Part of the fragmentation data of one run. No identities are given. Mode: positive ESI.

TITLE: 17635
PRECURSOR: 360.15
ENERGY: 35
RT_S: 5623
m/z;norm. int.
342.2734;7422
341.2777;10000
332.2481;285
328.8587;266
325.0518;4878
324.2896;654
315.3916;367
306.9497;366
288.8459;482
266.3289;219
265.3023;1481
258.8340;275
252.2149;642
251.1981;3069
247.1342;562
233.1404;311
190.9858;248
165.0110;211
163.0258;339
133.1345;301
//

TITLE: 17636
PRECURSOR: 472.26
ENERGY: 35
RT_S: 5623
m/z;norm. int.
454.5548;10000
453.8043;6245
441.4619;3169
437.0984;2456
431.4801;1061
426.4055;2367
419.0070;3411
402.3990;3215
388.3537;1553
387.4402;781
368.3287;2839
360.3696;1581
342.1764;1720
253.2610;2542
223.2428;3530
218.0347;1255
176.9847;1506
173.0487;1583
171.0299;687
157.1897;2274
149.1523;1315
//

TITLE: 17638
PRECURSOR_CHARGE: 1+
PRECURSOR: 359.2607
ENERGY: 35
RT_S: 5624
m/z;norm. int.
341.2520;10000
323.2199;292
315.2034;441
265.2116;934
251.2230;2358
//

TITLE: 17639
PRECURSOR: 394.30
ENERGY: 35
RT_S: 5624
m/z;norm. int.
377.1529;10000
376.2797;8564
370.8805;3826
363.2246;3127
359.0742;4573
353.1454;1138
350.0211;1046
348.8050;1295
345.2730;1530
336.1471;1014
332.2769;1859
323.2889;3201
321.3526;927
307.3676;2969
289.1248;951
231.9297;1423
215.0606;829
201.1353;2108
195.0224;6284
189.0983;953
137.1088;2712
133.8494;892
//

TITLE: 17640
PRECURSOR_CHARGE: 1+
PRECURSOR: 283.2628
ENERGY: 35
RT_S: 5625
m/z;norm. int.
265.1118;10000
228.9178;815
225.0380;3381
220.9536;1073
218.9331;567
210.0431;599
208.9906;419
207.2016;643
184.9078;609
164.9175;408
163.0176;1685
135.1641;1237
122.9964;655
114.9386;1159
114.0280;623
109.0630;1367
106.9482;1068
100.8722;1057
96.8932;721
95.1315;477
92.9310;415
82.9422;565
//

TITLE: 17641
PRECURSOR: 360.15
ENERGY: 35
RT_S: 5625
m/z;norm. int.
343.0039;849
342.1879;8730
341.2654;10000
324.9258;6406
323.2906;482
293.1419;453
288.8959;1200
274.2668;224
266.1289;571
265.1357;1359
253.3021;252
252.3196;2036
251.2654;5488
247.2700;950
239.2987;333
237.0403;331
225.1815;227
179.8500;404
162.9933;321
157.0051;225
149.1148;387
147.0267;242
//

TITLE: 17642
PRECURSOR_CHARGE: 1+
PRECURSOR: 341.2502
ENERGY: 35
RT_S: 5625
m/z;norm. int.
325.2785;10000
307.1017;497
297.1504;278
249.2781;344
189.1510;250
111.0499;226
//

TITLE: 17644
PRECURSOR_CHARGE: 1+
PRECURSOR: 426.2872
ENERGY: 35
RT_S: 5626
m/z;norm. int.
409.8131;1777
408.1685;10000
398.0492;1381
393.3582;711
390.2035;2234
381.0074;995
380.1155;2233
357.1833;2474
356.2761;1744
340.1727;783
339.3211;834
338.2798;881
332.2898;887
288.9388;2463
280.0377;754
273.2198;722
264.1927;1638
245.0909;649
224.0795;1000
222.9590;1471
196.9816;681
149.0783;807
//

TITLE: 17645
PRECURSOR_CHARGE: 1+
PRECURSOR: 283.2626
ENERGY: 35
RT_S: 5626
m/z;norm. int.
265.2907;10000
251.9312;659
247.2918;5747
236.7473;319
225.1734;826
215.1513;315
209.1164;421
181.1032;815
167.1245;226
165.1042;516
162.8837;377
149.1842;237
143.0538;394
140.8345;213
139.1336;382
120.9700;250
113.0846;303
109.1001;482
98.9867;439
95.0407;999
//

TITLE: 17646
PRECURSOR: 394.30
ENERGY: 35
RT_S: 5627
m/z;norm. int.
376.4604;2830
326.8575;10000
171.1110;887
150.1177;688
//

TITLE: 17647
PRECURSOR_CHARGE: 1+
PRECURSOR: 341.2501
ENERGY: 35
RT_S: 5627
m/z;norm. int.
325.3177;10000
307.1695;1030
294.0921;322
271.7989;404
245.0112;454
212.9547;492
163.0615;205
109.0790;208
104.9765;216
//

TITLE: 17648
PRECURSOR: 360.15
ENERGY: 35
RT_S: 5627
m/z;norm. int.
343.3763;916
342.2491;7876
341.2498;7935
324.8947;10000
316.7001;428
289.2958;484
269.7578;445
269.1136;428
265.3216;1744
259.2047;326
258.1270;385
252.2292;2396
251.2276;4248
248.2836;543
247.2766;681
239.2076;334
183.0005;551
179.9257;343
174.0372;554
161.1795;471
140.9793;874
120.9523;351
//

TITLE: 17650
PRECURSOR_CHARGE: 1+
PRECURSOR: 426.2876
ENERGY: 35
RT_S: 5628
m/z;norm. int.
416.4306;1334
409.4440;314
408.0351;10000
381.1148;609
379.6702;944
356.9912;645
339.2472;2372
332.1427;294
311.1031;452
308.2672;544
303.1912;772
299.9641;392
292.0323;620
282.0145;500
281.2988;1115
269.1835;475
244.9245;1887
243.2854;461
237.2543;661
189.0268;1472
158.8088;484
133.0936;340
//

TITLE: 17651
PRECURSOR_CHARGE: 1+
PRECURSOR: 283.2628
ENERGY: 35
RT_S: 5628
m/z;norm. int.
274.3254;373
265.2509;10000
247.2548;4990
241.0735;536
239.1340;646
237.1021;401
224.9581;1768
205.1578;524
183.0697;525
167.0181;334
164.9359;460
151.0924;439
149.1314;864
138.9066;314
137.0695;737
135.0416;726
121.0679;412
114.9607;591
109.0915;390
107.0988;468
100.9298;593
95.0522;1277
//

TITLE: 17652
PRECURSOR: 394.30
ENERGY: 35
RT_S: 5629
m/z;norm. int.
377.1741;3806
376.1908;10000
363.2978;1722
359.1591;1687
358.0434;2301
335.1787;2542
329.3878;1345
315.3163;1770
306.3760;1354
235.1613;1749
223.2500;2098
167.9285;5000
//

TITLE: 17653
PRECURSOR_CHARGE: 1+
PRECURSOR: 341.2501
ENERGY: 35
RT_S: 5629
m/z;norm. int.
325.2858;10000
307.3739;298
301.3559;469
249.1057;656
199.2192;396
175.1964;340
131.0398;244
123.0227;334
//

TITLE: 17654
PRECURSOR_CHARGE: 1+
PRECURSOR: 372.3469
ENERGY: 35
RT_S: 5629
m/z;norm. int.
354.3460;10000
337.3971;444
336.4164;498
//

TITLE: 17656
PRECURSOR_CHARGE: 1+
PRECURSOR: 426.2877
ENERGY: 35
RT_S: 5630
m/z;norm. int.
409.3573;934
408.1948;10000
395.0211;359
391.0830;1738
390.4726;2786
380.2137;1544
377.2569;1464
374.8950;1504
372.0108;569
366.0469;281
339.2362;1646
332.3881;266
326.9971;494
322.6517;651
307.0679;977
305.1295;230
280.6909;724
267.2002;1051
263.2611;304
256.0656;1006
236.1259;443
179.1730;408
//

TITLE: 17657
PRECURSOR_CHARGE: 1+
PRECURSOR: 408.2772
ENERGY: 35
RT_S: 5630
m/z;norm. int.
391.2448;2037
390.2247;10000
372.2399;2483
367.3084;2607
362.2915;1538
358.8948;7075
356.9767;2510
355.3933;1984
353.3924;1024
343.1667;3232
341.7614;1794
341.1575;3523
313.3576;2123
265.0023;1744
255.2441;1064
251.1609;1803
234.9852;1519
201.0282;1052
187.0998;1357
150.8440;997
133.0036;1552
123.0878;1057
//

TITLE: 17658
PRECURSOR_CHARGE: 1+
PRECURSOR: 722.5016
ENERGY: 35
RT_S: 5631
m/z;norm. int.
705.3236;10000
704.6902;1536
676.4265;1290
675.6561;496
660.5441;438
653.0982;232
617.3162;590
587.5732;482
579.0219;296
522.0138;269
485.2733;262
468.9842;326
441.5300;417
407.4793;378
387.1228;410
361.3052;709
335.1367;337
309.3021;785
291.1597;1467
//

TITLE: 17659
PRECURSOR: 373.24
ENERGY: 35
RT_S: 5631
m/z;norm. int.
371.4330;216
356.9983;232
356.1523;474
355.2226;10000
354.2527;5181
337.2744;959
336.3192;473
327.1418;453
314.9493;311
283.2747;948
282.3318;339
281.1333;640
279.2773;1531
276.9547;231
276.1546;283
265.1529;556
237.0428;262
229.1555;203
228.2773;258
187.1367;358
120.9664;231
//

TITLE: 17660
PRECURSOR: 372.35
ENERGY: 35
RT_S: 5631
m/z;norm. int.
354.3554;10000
337.2408;507
336.2755;865
//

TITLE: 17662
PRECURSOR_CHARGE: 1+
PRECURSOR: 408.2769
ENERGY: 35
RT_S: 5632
m/z;norm. int.
390.3426;10000
373.0275;740
371.0630;374
364.0818;400
359.9584;424
359.0026;2229
355.2036;1149
342.9909;792
339.1789;308
337.0458;569
336.1270;434
325.2863;374
314.6750;900
287.1278;788
262.9285;587
250.8938;262
248.2366;690
214.9677;998
189.2036;534
187.1435;343
183.0758;560
175.0075;1060
//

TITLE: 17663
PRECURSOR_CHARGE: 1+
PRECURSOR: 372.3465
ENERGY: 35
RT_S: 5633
m/z;norm. int.
354.2939;10000
337.1693;439
336.2163;1082
323.3438;210
//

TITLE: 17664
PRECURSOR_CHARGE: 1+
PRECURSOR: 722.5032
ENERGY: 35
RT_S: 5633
m/z;norm. int.
705.2964;10000
704.6091;1177
685.3242;263
677.3906;670
624.0161;594
564.6644;299
531.5352;607
497.0176;358
474.3322;604
469.2388;292
425.4644;303
397.1613;532
367.1602;403
335.3986;253
309.1989;280
299.2963;272
291.0927;292
279.0862;522
264.9963;616
261.1521;522
247.1673;700
221.0570;609
//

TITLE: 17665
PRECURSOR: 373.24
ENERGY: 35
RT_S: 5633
m/z;norm. int.
355.3243;10000
354.3333;4648
338.2795;384
337.4059;1044
336.3426;470
291.1794;256
281.1704;627
279.2168;1039
271.1429;377
253.3010;202
173.0973;392
169.0386;287
//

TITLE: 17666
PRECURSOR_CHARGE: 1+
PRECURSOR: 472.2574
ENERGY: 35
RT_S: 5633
m/z;norm. int.
454.4831;10000
437.2081;2294
431.1331;2910
426.2423;1171
423.4150;817
415.3407;2693
405.0779;773
402.7420;2585
389.3830;751
381.9566;859
378.1378;1553
373.6846;1562
354.2148;1677
342.2366;1366
323.1808;2800
282.2788;2209
225.8454;1157
214.8792;682
199.0561;2047
193.0634;1126
156.8546;1327
148.8394;994
//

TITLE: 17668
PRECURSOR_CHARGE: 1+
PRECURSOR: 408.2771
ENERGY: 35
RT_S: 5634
m/z;norm. int.
400.3639;1448
391.3279;2876
390.2628;10000
380.3314;1666
372.7163;3062
359.3031;1672
346.8616;1412
343.0160;1426
340.8171;2527
325.0434;730
323.3936;630
312.1104;793
287.0321;1370
279.3466;875
267.0381;1160
265.2166;1039
245.2933;1422
223.0793;828
182.7861;623
177.1354;913
150.8331;984
140.9684;859
//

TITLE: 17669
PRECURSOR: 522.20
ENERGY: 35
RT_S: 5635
m/z;norm. int.
504.3925;10000
491.4311;1134
487.0407;2913
486.0734;1172
478.8053;6729
475.1526;1582
462.9786;965
458.4859;4172
443.2104;1697
434.0093;1453
383.8033;1012
382.3645;1584
369.1154;1097
326.7723;2042
324.8358;535
324.2132;1697
306.3545;2974
299.1307;720
262.1465;596
220.1878;911
217.1739;723
197.1523;4490
//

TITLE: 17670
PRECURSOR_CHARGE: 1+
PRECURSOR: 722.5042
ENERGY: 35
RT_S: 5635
m/z;norm. int.
705.8171;606
705.0876;10000
655.2468;221
617.4481;485
560.4678;349
554.5768;321
504.5836;497
447.3950;928
431.1892;292
383.3287;526
335.3553;825
309.2220;246
291.3367;1410
273.2906;243
264.9670;203
//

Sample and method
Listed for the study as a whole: food metagenome, blank sample
MS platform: LTQ-FT (Thermo Fisher Scientific)
Sample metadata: food: Honey; organism: food metagenome
Title: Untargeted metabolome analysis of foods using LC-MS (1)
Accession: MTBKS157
